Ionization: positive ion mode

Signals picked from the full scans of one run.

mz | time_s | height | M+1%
555.115 | 58 | 3.5e1 | -
479.030 | 58 | 7.2e1 | -
664.112 | 58 | 4.9e1 | -
362.087 | 58 | 4.7e1 | -
610.025 | 58 | 4.3e1 | -
688.137 | 58 | 3.8e1 | -
116.070 | 59 | 1.2e2 | -
462.019 | 59 | 9.9e1 | -
802.136 | 59 | 9.0e1 | -
533.060 | 59 | 8.1e1 | -
482.099 | 59 | 7.1e1 | -
460.028 | 59 | 6.4e1 | -
557.112 | 59 | 4.6e1 | -
307.079 | 59 | 4.6e1 | -
182.030 | 59 | 3.6e1 | -
362.083 | 59 | 3.5e1 | -
804.129 | 59 | 7.1e1 | -
332.131 | 59 | 6.9e1 | -
836.092 | 59 | 6.5e1 | 37
377.042 | 59 | 4.6e1 | -
146.062 | 59 | 4.3e1 | -
497.009 | 59 | 4.0e1 | -
281.057 | 59 | 3.9e1 | -
366.109 | 59 | 3.3e1 | -
573.094 | 60 | 7.7e1 | -
365.001 | 61 | 6.3e1 | -
422.988 | 61 | 4.3e1 | -
349.012 | 62 | 4.6e1 | -
129.019 | 62 | 6.1e1 | -
201.976 | 62 | 5.5e1 | -
215.012 | 62 | 4.3e1 | -
203.000 | 62 | 3.7e1 | -
309.097 | 63 | 4.0e1 | -
384.968 | 63 | 3.7e1 | -
279.009 | 63 | 3.5e1 | -
289.980 | 64 | 6.0e1 | -
263.012 | 64 | 5.6e1 | -
533.059 | 65 | 5.6e1 | -
287.041 | 65 | 4.1e1 | -
231.976 | 66 | 1.3e2 | -
279.016 | 66 | 5.0e1 | -
140.996 | 67 | 7.2e1 | -
271.969 | 67 | 5.6e1 | -
147.077 | 67 | 3.4e1 | -
172.976 | 69 | 7.6e1 | -
454.847 | 69 | 3.8e1 | -
382.974 | 70 | 8.5e1 | -
450.846 | 70 | 4.9e1 | -
451.846 | 70 | 3.4e1 | -
357.956 | 70 | 3.4e1 | -
277.974 | 70 | 9.6e1 | -
291.012 | 70 | 7.5e1 | -
250.967 | 70 | 5.3e1 | -
328.959 | 70 | 4.5e1 | -
175.019 | 70 | 3.7e1 | -
568.897 | 70 | 3.6e1 | -
236.954 | 71 | 1.3e2 | -
306.995 | 71 | 1.1e2 | -
277.968 | 71 | 1.1e2 | -
229.967 | 71 | 8.1e1 | -
321.961 | 71 | 6.8e1 | -
452.847 | 71 | 5.9e1 | -
169.975 | 71 | 4.6e1 | -
234.962 | 71 | 3.5e1 | -
453.852 | 71 | 3.3e1 | -
233.968 | 71 | 1.0e2 | -
322.967 | 71 | 8.3e1 | -
229.962 | 71 | 7.7e1 | -
291.018 | 71 | 7.2e1 | -
238.951 | 71 | 6.1e1 | -
185.974 | 71 | 4.3e1 | -
157.011 | 71 | 3.5e1 | -
364.977 | 72 | 6.4e1 | -
233.971 | 73 | 8.0e1 | -
149.935 | 73 | 3.7e1 | -
201.969 | 74 | 3.7e1 | -
141.959 | 74 | 1.1e2 | -
366.978 | 74 | 4.9e1 | -
278.970 | 75 | 4.7e1 | -
223.064 | 75 | 4.2e1 | -
149.024 | 75 | 3.3e1 | -
297.082 | 75 | 8.6e1 | -
273.974 | 76 | 6.3e1 | -
115.966 | 76 | 6.0e1 | -
271.969 | 76 | 6.4e1 | -
147.935 | 76 | 4.8e1 | -
101.966 | 77 | 9.2e1 | -
281.050 | 77 | 6.4e1 | -
114.958 | 78 | 6.4e1 | -
142.991 | 78 | 4.7e1 | -
243.973 | 78 | 3.6e1 | -
128.952 | 78 | 3.4e1 | -
186.980 | 79 | 8.4e1 | -
479.952 | 79 | 6.7e1 | -
169.035 | 80 | 8.2e1 | -
281.053 | 80 | 5.3e1 | -
147.940 | 80 | 5.2e1 | -
140.995 | 81 | 1.1e2 | -
154.967 | 81 | 4.2e1 | -
140.953 | 82 | 3.6e1 | -
